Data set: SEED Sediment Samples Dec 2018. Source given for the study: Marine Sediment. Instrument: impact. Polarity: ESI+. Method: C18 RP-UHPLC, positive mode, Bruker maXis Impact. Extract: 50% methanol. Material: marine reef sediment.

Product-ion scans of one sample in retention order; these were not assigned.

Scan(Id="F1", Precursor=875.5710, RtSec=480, peakList={308.268: 6, 875.571: 1000})

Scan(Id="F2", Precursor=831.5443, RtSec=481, peakList={308.265: 5, 831.545: 1000})

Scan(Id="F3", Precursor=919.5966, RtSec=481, peakList={198.859: 28, 787.517: 193, 788.524: 37, 789.990: 40, 831.553: 36, 919.598: 1000})

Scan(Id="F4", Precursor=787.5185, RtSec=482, peakList={787.519: 1000})

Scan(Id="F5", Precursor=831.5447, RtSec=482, peakList={831.546: 1000})

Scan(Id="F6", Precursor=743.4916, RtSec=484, peakList={743.492: 1000})

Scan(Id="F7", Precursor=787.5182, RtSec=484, peakList={786.487: 11, 787.271: 5, 787.518: 1000})

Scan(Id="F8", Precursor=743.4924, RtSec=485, peakList={742.466: 12, 743.492: 1000})

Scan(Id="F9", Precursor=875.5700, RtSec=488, peakList={307.260: 58, 743.492: 53, 787.530: 36, 875.568: 1000})

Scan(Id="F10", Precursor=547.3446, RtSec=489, peakList={89.059: 26, 109.102: 24, 196.862: 28, 283.262: 83, 284.266: 38, 307.262: 151, 545.358: 19, 547.345: 1000})

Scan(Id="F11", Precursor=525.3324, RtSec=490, peakList={283.263: 70, 523.360: 1000, 525.332: 450})

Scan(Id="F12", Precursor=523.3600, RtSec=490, peakList={283.261: 80, 284.263: 12, 523.361: 1000})

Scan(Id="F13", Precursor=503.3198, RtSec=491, peakList={89.062: 18, 133.086: 12, 283.261: 145, 284.265: 34, 307.262: 18, 501.373: 17, 503.318: 1000})

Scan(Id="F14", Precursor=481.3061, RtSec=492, peakList={89.061: 17, 228.233: 19, 283.264: 232, 284.263: 32, 479.333: 525, 481.305: 1000})

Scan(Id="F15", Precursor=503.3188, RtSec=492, peakList={133.085: 60, 283.264: 232, 307.261: 83, 503.319: 1000})

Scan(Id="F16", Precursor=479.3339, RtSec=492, peakList={283.264: 1000, 284.262: 306, 479.334: 592})

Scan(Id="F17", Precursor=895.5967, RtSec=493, peakList={283.264: 15, 284.267: 7, 895.597: 1000})

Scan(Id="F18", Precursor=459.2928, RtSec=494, peakList={200.202: 282, 283.264: 380, 284.269: 175, 456.446: 117, 459.293: 1000})

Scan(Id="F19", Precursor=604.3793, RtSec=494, peakList={307.262: 93, 309.277: 156, 310.283: 33, 604.379: 1000})

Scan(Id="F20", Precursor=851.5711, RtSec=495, peakList={283.260: 6, 659.285: 13, 851.571: 1000})

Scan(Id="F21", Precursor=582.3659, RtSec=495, peakList={309.276: 93, 475.990: 23, 558.018: 43, 579.346: 26, 582.366: 1000})

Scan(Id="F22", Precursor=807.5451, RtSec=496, peakList={283.261: 8, 284.267: 6, 807.544: 1000})

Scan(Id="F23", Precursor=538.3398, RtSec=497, peakList={95.085: 7, 133.086: 5, 177.111: 7, 282.278: 7, 309.278: 118, 310.282: 22, 311.289: 8, 353.292: 5, 538.340: 1000})

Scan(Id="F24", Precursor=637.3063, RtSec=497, peakList={147.116: 47, 239.045: 43, 295.108: 63, 337.023: 292, 338.024: 77, 393.086: 318, 394.086: 77, 469.116: 100, 525.182: 379, 526.181: 90, 527.191: 49, 581.244: 1000, 582.245: 368, 583.251: 50, 635.375: 59, 637.305: 341})

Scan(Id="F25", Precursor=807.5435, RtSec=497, peakList={311.287: 15, 516.326: 16, 807.546: 1000})

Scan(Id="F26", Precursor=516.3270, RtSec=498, peakList={149.133: 14, 309.279: 91, 310.285: 29, 513.509: 18, 516.326: 1000})

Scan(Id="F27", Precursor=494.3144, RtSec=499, peakList={89.059: 10, 102.069: 10, 149.134: 9, 265.255: 10, 309.279: 139, 310.283: 35, 491.294: 9, 494.313: 1000})

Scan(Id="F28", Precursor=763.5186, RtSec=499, peakList={256.817: 24, 354.081: 24, 763.521: 1000})

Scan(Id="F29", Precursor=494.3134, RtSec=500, peakList={309.278: 75, 494.311: 1000})

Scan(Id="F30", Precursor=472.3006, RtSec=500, peakList={80.945: 40, 195.099: 58, 309.277: 190, 310.280: 40, 354.073: 38, 472.298: 1000})

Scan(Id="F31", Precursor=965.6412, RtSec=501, peakList={309.284: 43, 833.578: 90, 877.592: 57, 965.643: 1000})

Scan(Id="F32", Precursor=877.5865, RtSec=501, peakList={309.278: 8, 310.281: 9, 877.587: 1000})

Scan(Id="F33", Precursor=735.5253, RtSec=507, peakList={309.279: 153, 354.078: 26, 561.139: 24, 732.489: 37, 735.523: 1000})

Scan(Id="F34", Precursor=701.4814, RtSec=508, peakList={307.262: 15, 699.444: 13, 699.948: 11, 701.481: 1000})

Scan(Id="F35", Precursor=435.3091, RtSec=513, peakList={435.308: 1000})

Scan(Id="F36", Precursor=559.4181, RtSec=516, peakList={559.125: 172, 559.419: 1000})

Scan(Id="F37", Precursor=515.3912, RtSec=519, peakList={102.091: 33, 194.939: 33, 242.848: 39, 256.262: 173, 257.264: 78, 283.262: 160, 284.262: 77, 512.502: 127, 513.507: 114, 515.391: 1000})

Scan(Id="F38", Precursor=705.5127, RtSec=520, peakList={82.943: 19, 184.889: 20, 627.399: 19, 644.033: 25, 702.479: 32, 705.513: 1000})

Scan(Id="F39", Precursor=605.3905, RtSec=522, peakList={140.066: 37, 311.289: 81, 603.436: 54, 605.387: 1000})

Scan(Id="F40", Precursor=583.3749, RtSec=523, peakList={184.889: 23, 311.295: 84, 413.973: 27, 558.020: 82, 583.375: 1000})
